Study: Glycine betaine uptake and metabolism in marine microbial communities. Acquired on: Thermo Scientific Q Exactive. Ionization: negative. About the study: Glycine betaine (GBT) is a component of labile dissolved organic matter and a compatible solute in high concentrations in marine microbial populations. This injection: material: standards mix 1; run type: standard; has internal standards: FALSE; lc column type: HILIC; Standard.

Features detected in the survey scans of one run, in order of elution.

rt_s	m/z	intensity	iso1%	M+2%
424	87.0077	1.2e5	-	-
424	101.0234	8.9e4	-	-
425	65.0134	2.7e5	-	-
425	99.0189	1.2e5	-	-
426	105.0447	3.0e5	-	-
426	157.0511	2.7e5	-	-
426	150.0664	2.4e5	-	-
426	121.0509	2.3e5	-	-
426	131.0353	2.3e5	-	-
426	186.0781	2.1e5	-	-
426	228.0338	2.1e5	-	-
426	159.0668	1.3e5	-	-
426	143.9148	1.2e5	-	-
426	162.0667	1.2e5	-	-
426	114.0186	1.1e5	-	-
427	91.0290	5.7e5	-	-
427	134.0351	2.8e5	-	-
427	125.0346	1.4e5	-	-
427	112.9982	1.4e5	-	-
427	124.0507	1.3e5	-	-
427	110.0349	1.3e5	-	-
427	122.0349	1.2e5	-	-
427	107.0240	1.2e5	-	-
427	138.0187	1.1e5	-	-
428	60.9665	6.2e5	-	-
428	60.8695	5.6e5	-	-
428	85.0283	2.7e5	-	-
428	115.0390	1.7e5	-	-
428	63.9995	1.7e5	-	-
429	61.9911	1.5e5	-	-
430	100.9845	5.5e5	-	-
430	215.0740	1.6e5	-	-
430	573.8501	1.0e5	-	-
431	60.9673	4.3e5	-	-
431	117.0183	1.5e5	-	-
432	147.0668	1.2e5	-	-
433	61.0270	3.1e5	-	-
433	400.8684	1.6e5	-	-
434	94.9919	8.5e4	-	-
435	61.9983	2.1e5	-	-
436	87.0076	1.2e5	-	-
437	216.9840	2.1e5	-	-
437	165.0221	1.7e5	-	-
437	282.9564	1.6e5	-	-
437	186.0780	1.3e5	-	-
437	100.0393	1.2e5	-	-
438	176.9911	4.5e5	-	-
438	333.0094	3.3e5	-	-
438	63.9995	1.4e5	-	-
438	88.0029	1.1e5	-	-
439	129.0547	1.3e5	-	-
440	96.0080	1.4e5	-	-
441	61.0169	6.0e5	-	-
441	239.9874	1.6e5	-	-
441	254.9353	1.0e5	-	-
445	118.0400	2.4e5	-	-
446	145.0511	4.0e5	-	-
446	150.0664	2.2e5	-	-
446	102.0549	1.3e5	-	-
449	210.0591	1.4e5	-	-
449	400.8680	9.3e4	-	-
450	114.9352	6.8e5	-	-
450	156.9423	1.3e5	-	-
451	74.0235	5.0e5	-	-
451	186.0780	2.4e5	-	-
451	114.0186	1.3e5	-	-
452	107.0434	2.2e5	-	-
453	114.9352	6.4e5	-	-
453	130.0401	3.3e5	-	-
453	148.0507	2.3e5	-	-
453	159.0668	2.2e5	-	-
453	239.1401	1.3e5	-	-
453	560.8759	9.9e4	-	-
454	68.0131	1.4e5	-	-
457	61.0275	1.9e5	-	-
457	99.9247	1.9e5	-	-
458	228.0327	1.4e5	-	-
459	80.9157	1.4e5	-	-
459	102.0549	1.2e5	-	-
460	60.9787	2.4e5	-	-
460	60.9800	1.8e5	-	-
460	210.0592	1.1e5	-	-
461	213.0729	1.6e5	-	-
461	208.0614	1.2e5	-	-
463	145.0511	6.7e5	-	-
463	120.0557	4.5e5	-	-
463	105.0447	4.1e5	-	-
463	157.0511	4.0e5	-	-
463	131.0353	3.9e5	-	-
463	61.0268	3.5e5	-	-
463	136.0507	3.2e5	-	-
463	107.0433	3.2e5	-	-
463	118.0401	3.2e5	-	-
463	133.0510	2.6e5	-	-
463	186.0782	1.9e5	-	-
464	228.0286	2.2e5	-	-
464	143.9148	1.3e5	-	-
466	134.0351	2.5e5	-	-
466	61.9982	2.1e5	-	-
466	129.0911	1.3e5	-	-
466	193.0502	1.2e5	-	-
467	60.9664	4.7e5	-	-
467	295.9746	1.3e5	-	-
469	60.9567	3.5e5	-	-
469	63.9995	1.4e5	-	-
469	89.0233	8.7e4	-	-
471	255.9818	1.7e5	-	-
471	138.0188	1.0e5	-	-
472	60.9672	5.5e5	-	-
472	88.0028	1.3e5	-	-
472	208.0076	1.2e5	-	-
473	150.0164	4.3e5	-	-
473	105.9349	2.7e5	-	-
473	227.9606	1.2e5	-	-
473	168.0146	1.1e5	-	-
474	123.9010	2.8e5	-	-
474	107.9330	1.3e5	-	-
475	61.0087	1.3e5	-	-
476	190.0093	2.7e5	-	-
477	107.0434	1.3e5	-	-
479	178.0716	3.7e5	-	-
479	164.0346	2.7e5	-	-
479	116.0707	2.3e5	-	-
479	125.8990	1.3e5	-	-
480	144.9746	1.2e5	-	-
481	61.0028	5.5e5	-	-
481	61.0168	4.6e5	-	-
481	60.9802	3.2e5	-	-
481	102.0550	1.2e5	-	-
482	143.9147	1.4e5	-	-
483	130.0401	3.2e5	-	-
483	118.0400	3.1e5	-	-
483	168.0272	1.6e5	-	-
484	61.0270	3.7e5	-	-
484	215.0740	1.6e5	-	-
485	101.0234	8.1e4	-	-
486	61.9984	1.8e5	-	-
488	92.0243	6.0e5	-	-
488	82.0399	5.4e5	-	-
488	134.0351	4.9e5	-	-
488	98.0236	4.8e5	-	-
488	68.0130	4.8e5	-	-
488	120.0557	4.7e5	-	-
488	81.0446	4.0e5	-	-
488	136.0506	3.8e5	-	-
488	82.0287	3.6e5	-	-
488	159.0668	3.4e5	-	-
488	123.0554	3.4e5	-	-
488	111.0554	3.2e5	-	-
488	122.0349	2.8e5	-	-
488	110.0349	2.4e5	-	-
488	84.0443	1.4e5	-	-
488	189.0776	1.3e5	-	-
489	100.0393	1.3e5	-	-
490	121.0509	2.6e5	-	-
490	60.9736	2.2e5	-	-
490	112.9982	1.7e5	-	-
490	61.0270	3.2e5	-	-
490	60.9572	2.4e5	-	-
491	60.9792	2.6e5	-	-
491	264.1094	1.5e5	-	-
491	144.9745	1.2e5	-	-
492	131.0897	1.4e5	-	-
494	114.9352	5.0e5	-	-
496	96.0080	1.3e5	-	-
496	215.0739	1.0e5	-	-
496	239.1402	9.2e4	-	-
497	91.0291	6.3e5	-	-
497	148.0508	3.7e5	-	-
497	163.0617	3.5e5	-	-
497	133.0511	2.8e5	-	-
497	157.0512	2.7e5	-	-
497	107.0240	2.4e5	-	-
497	189.0778	1.7e5	-	-
497	111.0190	1.5e5	-	-
497	149.0462	1.5e5	-	-
497	143.9148	1.4e5	-	-
497	115.0026	1.1e5	-	-
498	61.0042	2.3e5	-	-
498	319.0770	1.1e5	-	-
499	129.0912	1.3e5	-	-
499	76.9688	1.1e5	-	-
499	61.0104	1.5e5	-	-
499	117.0183	1.2e5	-	-
499	89.0233	1.1e5	-	-
500	61.0269	3.9e5	-	-
502	228.0234	1.9e5	-	-
504	61.0359	2.6e5	-	-
505	87.0077	1.5e5	-	-
505	129.0912	1.2e5	-	-
506	114.9352	5.4e5	-	-
508	129.0548	9.8e4	-	-
509	136.0395	2.7e5	-	-
509	138.0189	1.1e5	-	-
510	92.0243	3.1e5	-	-
510	131.0354	3.0e5	-	-
510	82.0399	3.0e5	-	-
510	65.0134	2.8e5	-	-
510	150.0665	2.1e5	-	-
510	124.0507	2.0e5	-	-
